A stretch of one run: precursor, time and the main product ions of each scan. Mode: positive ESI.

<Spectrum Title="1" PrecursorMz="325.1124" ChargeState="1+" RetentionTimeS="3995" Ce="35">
<masses>127.0158 162.9138 241.0199 246.8750 253.2167 258.8312 268.1967 269.1322 270.9626 288.2139 288.9331 307.1461</masses>
<heights>7 15 4 4 4 21 51 69 28 17 100 27</heights>
</Spectrum>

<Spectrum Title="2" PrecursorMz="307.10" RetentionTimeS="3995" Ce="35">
<masses>145.0063 162.8029 180.9461 225.0679 243.0314 248.8401 253.2042 259.0793 261.0435 263.0437 271.1176 288.3259 289.0635</masses>
<heights>33 5 6 5 7 7 7 6 8 6 21 7 100</heights>
</Spectrum>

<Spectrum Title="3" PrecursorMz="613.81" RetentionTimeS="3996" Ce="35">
<masses>277.0844 279.1023 355.3448 383.4303 413.1887 417.2140 445.1705 452.3984 493.2302 523.7023 590.0769 595.5167 596.4218 602.6310</masses>
<heights>13 13 16 17 17 34 18 23 17 49 39 100 16 88</heights>
</Spectrum>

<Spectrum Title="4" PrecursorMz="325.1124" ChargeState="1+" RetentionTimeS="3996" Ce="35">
<masses>194.0162 215.0385 236.0950 237.2169 268.0964 269.2721 270.2305 272.0538 281.1519 289.3595 290.0472 307.3417 308.3353 317.7120</masses>
<heights>6 7 6 6 33 100 32 9 6 13 55 10 21 12</heights>
</Spectrum>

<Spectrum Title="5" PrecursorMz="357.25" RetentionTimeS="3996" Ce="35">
<masses>133.0197 241.0455 321.2552 339.3380</masses>
<heights>5 5 11 100</heights>
</Spectrum>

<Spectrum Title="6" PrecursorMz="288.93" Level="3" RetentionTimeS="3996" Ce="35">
<masses>144.9598 161.9412 223.3169 243.2476 253.1781 271.0853</masses>
<heights>22 45 16 38 20 100</heights>
</Spectrum>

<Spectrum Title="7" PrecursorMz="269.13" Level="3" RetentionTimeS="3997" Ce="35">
<masses>212.2734 213.1754 253.2513</masses>
<heights>32 100 8</heights>
</Spectrum>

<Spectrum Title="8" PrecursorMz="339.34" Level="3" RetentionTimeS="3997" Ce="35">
<masses>121.1638 133.1967 134.9570 161.0689 201.2276 203.3147 213.0846 269.2220 271.2789 293.2124 311.2703 312.1414 321.3120</masses>
<heights>21 10 10 6 7 8 9 9 43 40 18 17 100</heights>
</Spectrum>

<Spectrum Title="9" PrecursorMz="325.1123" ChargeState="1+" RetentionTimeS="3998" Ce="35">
<masses>162.9274 247.0344 253.0011 259.0501 268.1118 269.2471 270.9018 288.8024 307.1810</masses>
<heights>8 5 8 7 68 51 19 100 21</heights>
</Spectrum>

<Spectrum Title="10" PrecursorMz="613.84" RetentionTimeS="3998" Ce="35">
<masses>210.9980 328.3760 353.8502 394.2464 443.1010 450.4719 470.6586 482.4031 508.1644 557.3575 565.8726 569.2217 577.6629 595.2757</masses>
<heights>26 31 41 28 50 32 29 61 41 27 25 41 100 44</heights>
</Spectrum>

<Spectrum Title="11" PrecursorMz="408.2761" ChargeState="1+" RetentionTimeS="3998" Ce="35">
<masses>172.8999 217.1957 227.1686 265.0142 271.2150 299.3253 310.3213 318.0518 321.0903 344.7317 355.3111 390.3155 391.3771 394.1027</masses>
<heights>9 26 12 18 12 13 22 25 17 14 22 51 100 19</heights>
</Spectrum>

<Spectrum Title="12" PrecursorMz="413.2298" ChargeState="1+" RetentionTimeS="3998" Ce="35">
<masses>223.9040 253.0764 268.0635 268.9771 275.7560 291.1652 298.9874 300.9520 317.9636 325.2625 342.1664 355.0402 395.3170 396.4317</masses>
<heights>16 31 33 25 22 23 23 26 31 19 29 33 100 15</heights>
</Spectrum>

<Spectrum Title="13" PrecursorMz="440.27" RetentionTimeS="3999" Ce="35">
<masses>171.1176 209.0130 263.0666 299.0869 342.2738 349.1788 351.1433 375.8498 377.1200 394.2134 422.0916</masses>
<heights>22 29 61 24 40 24 16 32 26 58 100</heights>
</Spectrum>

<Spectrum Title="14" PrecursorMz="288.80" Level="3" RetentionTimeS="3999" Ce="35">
<masses>145.0719 201.1684 229.0099 251.8219 253.1176 271.2002</masses>
<heights>65 100 41 47 38 98</heights>
</Spectrum>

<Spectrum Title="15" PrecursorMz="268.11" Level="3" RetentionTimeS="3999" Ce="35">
<masses>212.2136 251.8711</masses>
<heights>100 12</heights>
</Spectrum>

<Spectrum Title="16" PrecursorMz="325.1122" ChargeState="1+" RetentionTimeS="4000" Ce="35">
<masses>127.0655 217.1479 223.1604 240.8479 246.8337 258.9525 268.2099 269.2846 271.0374 277.1385 288.9189 307.1609</masses>
<heights>7 4 4 10 5 19 36 69 32 4 100 16</heights>
</Spectrum>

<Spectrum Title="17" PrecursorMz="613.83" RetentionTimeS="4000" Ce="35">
<masses>415.1808 425.3760 439.0778 443.3674 463.6569 466.0995 489.3752 490.3315 496.2309 553.5217 555.3987 559.4161 595.3444 596.6485</masses>
<heights>26 39 39 21 24 20 26 23 35 26 49 22 100 27</heights>
</Spectrum>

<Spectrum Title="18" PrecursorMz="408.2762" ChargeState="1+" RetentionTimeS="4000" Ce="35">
<masses>197.1928 214.0267 259.8706 282.3116 318.1961 324.3393 328.9783 337.3205 341.1954 367.0578 373.1015 390.1880 391.1552 399.0326</masses>
<heights>8 10 8 7 23 7 8 7 11 20 16 100 28 11</heights>
</Spectrum>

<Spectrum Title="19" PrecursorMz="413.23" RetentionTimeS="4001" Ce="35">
<masses>183.8927 215.2738 255.1654 268.1323 301.2397 311.2507 313.2988 315.2453 339.3171 367.4442 369.2214 377.8849 395.3663 396.3109</masses>
<heights>5 8 6 12 22 11 11 10 9 15 8 7 100 8</heights>
</Spectrum>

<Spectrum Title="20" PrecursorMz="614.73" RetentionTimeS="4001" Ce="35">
<masses>403.8345 435.1697 443.2629 444.0904 453.4349 461.7117 463.1768 497.5748 524.6298 525.4362 552.8350 555.1858 578.5117 597.0391</masses>
<heights>15 14 100 19 10 13 13 22 12 20 32 11 24 24</heights>
</Spectrum>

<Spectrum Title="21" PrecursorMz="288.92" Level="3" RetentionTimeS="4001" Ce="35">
<masses>162.9891 210.9341 231.5171 234.9340 253.2587</masses>
<heights>100 38 28 70 71</heights>
</Spectrum>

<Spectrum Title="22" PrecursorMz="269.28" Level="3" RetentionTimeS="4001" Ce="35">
<masses>167.1510 212.1647 213.1830 252.0512 252.9863</masses>
<heights>6 23 100 10 33</heights>
</Spectrum>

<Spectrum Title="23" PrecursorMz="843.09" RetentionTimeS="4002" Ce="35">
<masses>566.9861 611.2943 722.7316 747.4434 779.2898 781.7524 821.0577 824.3323 825.4160</masses>
<heights>12 21 19 15 21 20 21 100 48</heights>
</Spectrum>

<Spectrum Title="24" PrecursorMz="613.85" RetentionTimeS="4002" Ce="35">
<masses>205.9834 265.1512 322.9100 327.2324 433.2279 441.2180 468.4215 469.4717 528.5334 533.3362 539.4960 595.2209 596.3275 599.2675</masses>
<heights>32 38 61 15 13 15 25 29 23 26 26 100 52 36</heights>
</Spectrum>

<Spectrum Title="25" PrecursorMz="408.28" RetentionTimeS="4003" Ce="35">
<masses>217.0343 255.9134 267.2570 317.9552 318.8800 337.3697 346.2079 355.2411 357.3930 359.0778 372.9474 381.1471 391.2981 399.3945</masses>
<heights>27 28 21 35 28 32 32 20 45 26 52 28 100 39</heights>
</Spectrum>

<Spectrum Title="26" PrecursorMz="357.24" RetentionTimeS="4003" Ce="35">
<masses>245.1057 321.3044 339.3127</masses>
<heights>5 18 100</heights>
</Spectrum>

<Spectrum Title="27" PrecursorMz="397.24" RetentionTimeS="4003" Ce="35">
<masses>306.7797 339.2967 379.2318</masses>
<heights>5 4 100</heights>
</Spectrum>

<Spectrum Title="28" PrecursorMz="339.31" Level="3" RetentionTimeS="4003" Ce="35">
<masses>121.2015 147.9063 199.2324 201.1859 219.2257 238.1068 243.2623 253.4188 285.2463 297.1353 303.0594 317.7450 321.3651</masses>
<heights>11 20 10 12 29 11 16 8 7 4 22 11 100</heights>
</Spectrum>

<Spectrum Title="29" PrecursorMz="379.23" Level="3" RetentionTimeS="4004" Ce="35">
<masses>272.5883 292.6891 343.3440 361.2498</masses>
<heights>10 8 14 100</heights>
</Spectrum>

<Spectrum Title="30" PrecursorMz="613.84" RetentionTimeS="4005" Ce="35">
<masses>329.1193 369.9102 398.9128 423.4709 442.3207 463.9949 549.1481 550.5272 553.6528 557.4197 558.1558 577.1930 595.3359 596.2697</masses>
<heights>32 18 34 20 100 21 19 14 40 15 20 40 77 44</heights>
</Spectrum>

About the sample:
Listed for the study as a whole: food metagenome, blank sample
MS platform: LTQ-FT (Thermo Fisher Scientific)
Run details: food: Honey; organism: food metagenome
Project: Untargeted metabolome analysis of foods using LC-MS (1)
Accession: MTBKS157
